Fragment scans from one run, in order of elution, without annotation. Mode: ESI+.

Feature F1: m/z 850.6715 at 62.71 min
183.9878 100
403.2954 6
470.4311 3
582.4376 4
643.7969 3
667.5358 7
670.7184 4
727.5361 16
752.6785 8
790.6016 4
791.6357 81
807.5144 5
832.7532 4
845.0699 3

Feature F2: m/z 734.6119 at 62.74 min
184.0712 100
294.2672 9
349.3389 15
478.1706 8
497.4301 11
545.6335 15
551.4841 15
573.4714 14
608.6056 14
611.5158 15
612.3614 9
622.2433 18
675.7902 9
715.7592 33

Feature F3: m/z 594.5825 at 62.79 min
142.0383 15
295.3702 7
310.2287 100
313.3770 10
328.3788 49
339.2697 8
507.3329 6
535.4238 7
539.2787 13
564.8414 12
572.8347 11
575.5433 9
576.6291 27
585.2867 12

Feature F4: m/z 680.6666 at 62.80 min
108.0811 52
190.9286 59
242.8499 51
309.2795 93
311.2935 100
323.3266 51
323.3414 48
324.1715 51
332.0934 55
372.2223 48
390.3142 51
459.6985 53
540.0448 59
575.1323 53

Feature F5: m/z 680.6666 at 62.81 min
309.2906 10
311.3307 11
367.3018 8
381.2844 10
383.4074 13
395.4421 8
396.3938 11
411.4526 10
557.6006 8
620.4703 25
622.7984 11
645.6564 11
662.6290 100
663.5664 41

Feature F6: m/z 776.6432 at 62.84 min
184.0657 100
185.0405 26
185.9843 11
591.5838 3
733.6908 3
776.6406 8

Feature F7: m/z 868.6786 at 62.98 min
183.9613 100
207.9360 5
464.4162 5
490.4348 3
604.5184 3
606.4946 5
661.6829 4
683.6648 4
770.7083 5
781.6560 8
809.6315 11
850.3485 3

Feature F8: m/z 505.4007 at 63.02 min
341.3333 17
351.3036 86
446.2335 9
449.3409 30
473.7051 24
487.4341 100
492.5222 45
495.8351 90

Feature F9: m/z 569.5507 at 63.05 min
177.1393 21
373.3616 23
388.3380 16
415.4023 26
429.1922 32
430.1388 39
431.3152 24
471.2781 32
483.3461 29
511.5134 20
513.2062 100
528.8668 15
550.1335 21
561.4514 21

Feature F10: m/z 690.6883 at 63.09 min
184.0253 100
247.2360 11
265.2603 13
266.3323 10
267.2050 8
350.4149 13
351.3706 20
549.5096 31
565.3802 96
579.3932 45
630.6249 11
632.5317 26
672.5657 63
673.6039 42

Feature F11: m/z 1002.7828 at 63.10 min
426.0398 13
553.4109 11
574.5428 6
623.3877 7
660.7415 8
802.2512 11
904.6819 7
939.8870 8
942.7408 10
944.7137 8
983.8967 26
984.7808 49
985.8055 7
1002.7915 100

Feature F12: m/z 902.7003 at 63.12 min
184.0247 40
492.4543 8
493.4643 8
578.6866 3
589.7822 3
708.7092 3
815.6045 3
842.5573 6
843.6360 24
844.8922 3
859.4982 5
884.0494 12
884.8916 9
902.7063 100

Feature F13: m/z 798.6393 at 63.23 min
184.0563 30
480.3839 5
591.5158 7
615.6408 13
628.9691 6
629.6768 6
635.9646 4
636.8035 7
727.0713 4
738.6062 12
739.7336 100
740.6425 6
742.2642 3
755.8016 6

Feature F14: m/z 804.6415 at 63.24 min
184.0463 63
185.0320 13
548.3978 14
622.8143 7
661.6860 11
662.8499 10
663.6560 71
680.7495 100
707.7876 8
708.5509 30
745.5768 22
761.6074 27
775.3574 15
787.0219 14

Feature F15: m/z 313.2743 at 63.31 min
95.1031 20
111.1407 9
123.1080 13
137.0660 19
139.0802 4
151.1055 9
165.1994 4
183.0907 7
205.0910 5
221.1500 8
237.1687 3
239.3034 71
257.2349 100
267.3225 3

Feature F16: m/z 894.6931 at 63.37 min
222.0260 31
512.1594 49
528.4080 79
612.4520 69
613.3242 32
637.7533 43
687.5530 41
765.5564 58
812.7242 58
834.5682 58
836.6892 69
875.9053 100
881.4568 34
884.8711 49

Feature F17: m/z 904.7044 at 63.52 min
184.0836 49
185.0264 11
588.3215 12
639.4615 11
648.6918 9
721.6545 27
763.8116 14
780.7737 11
822.6984 9
828.6030 13
844.6605 17
845.6532 100
886.8240 47
896.6013 13

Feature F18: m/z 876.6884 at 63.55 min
184.0135 64
492.3066 12
526.3728 6
620.8950 7
693.5272 13
694.6790 12
735.6442 96
753.6949 15
816.0238 8
817.6602 46
818.5918 6
832.8544 7
833.6490 100
867.2621 7

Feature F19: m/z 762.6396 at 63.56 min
184.0225 100
185.0475 5
185.9825 4
505.0468 2
524.3376 5
617.6870 5
618.3637 2
638.7861 5
639.7827 3
706.5219 2
735.4672 2

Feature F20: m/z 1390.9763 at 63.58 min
551.7701 25
826.6803 34
839.7869 39
916.7804 25
992.9370 25
1101.1399 28
1274.8713 27
1276.3427 32
1332.0522 47
1335.8219 46
1340.4650 35
1373.9943 31
1380.4708 47
1390.9612 100

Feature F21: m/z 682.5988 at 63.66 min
314.2075 2
391.4211 2
395.3873 4
397.4816 5
431.2095 2
442.3202 2
536.6854 2
558.5120 3
588.3350 2
610.8541 1
623.3518 4
630.4563 4
656.3412 2
682.5916 100

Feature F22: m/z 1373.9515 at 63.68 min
510.4152 21
639.4109 26
715.4415 28
766.6896 23
767.6211 52
816.9521 20
826.9236 33
851.8092 54
1239.8096 28
1300.5366 24
1338.0425 26
1342.1394 37
1355.4658 45
1356.3560 100

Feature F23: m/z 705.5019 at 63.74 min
184.0731 32
185.0771 3
327.0779 44
453.2186 86
579.3592 100
705.5005 56

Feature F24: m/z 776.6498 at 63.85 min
184.0276 100
185.0865 11
186.1451 4
392.3587 2
591.6820 5
652.7734 4
741.7063 2

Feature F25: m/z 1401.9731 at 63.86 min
743.5441 55
784.7194 51
866.0187 42
910.1412 53
934.7712 60
1282.6884 54
1321.8373 53
1341.5574 73
1342.3309 100
1344.0879 56
1372.5281 66
1383.0974 47
1384.0685 94
1384.9744 88

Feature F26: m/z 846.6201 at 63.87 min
183.9694 54
439.2805 21
549.5884 32
562.4272 23
564.1964 27
594.5183 31
595.5684 31
643.9226 23
726.6748 19
748.7423 35
787.5649 100
790.5504 22
801.0031 20
833.3669 25

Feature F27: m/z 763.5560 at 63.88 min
124.9998 3
146.9819 8
184.0731 100
185.0767 25
186.0776 10
666.4578 3

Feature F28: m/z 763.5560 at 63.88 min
184.0628 17
344.2490 7
600.7223 12
618.6525 50
619.6748 41
639.4277 16
640.5176 100
641.6544 21
644.1459 8
666.4921 26
667.3513 16
702.3557 8
746.6312 9
748.5798 11

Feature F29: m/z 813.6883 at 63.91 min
184.0928 58
208.0165 26
489.2315 21
530.6497 19
605.6731 26
606.7527 61
650.8303 20
651.6227 20
668.7844 29
715.6952 31
754.5763 34
778.1484 31
795.7876 100
804.6713 24

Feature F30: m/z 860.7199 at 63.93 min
184.0464 98
474.3463 100
544.7834 29
614.6722 23
658.8665 29
726.8945 30
782.3379 27
801.7600 99
802.9126 40
819.3529 44
830.5299 25
842.7687 69
845.1086 24
846.4502 23

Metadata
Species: Homo sapiens
Acquired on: LTQ Orbitrap Velos
Study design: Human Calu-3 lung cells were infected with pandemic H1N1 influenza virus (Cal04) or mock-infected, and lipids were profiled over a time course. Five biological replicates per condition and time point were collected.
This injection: time: 12 h; strain: Calu-3; material: cultured lung cells, lipid extract; method: lipidomics LC-MS/MS, positive mode, C18 column, LTQ Orbitrap Velos; extract: MPLEx chloroform/methanol, organic phase (lipids); treatment: pandemic H1N1 influenza virus (Cal04)
Project: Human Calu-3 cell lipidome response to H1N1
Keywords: omics, lipidomics, H7N9
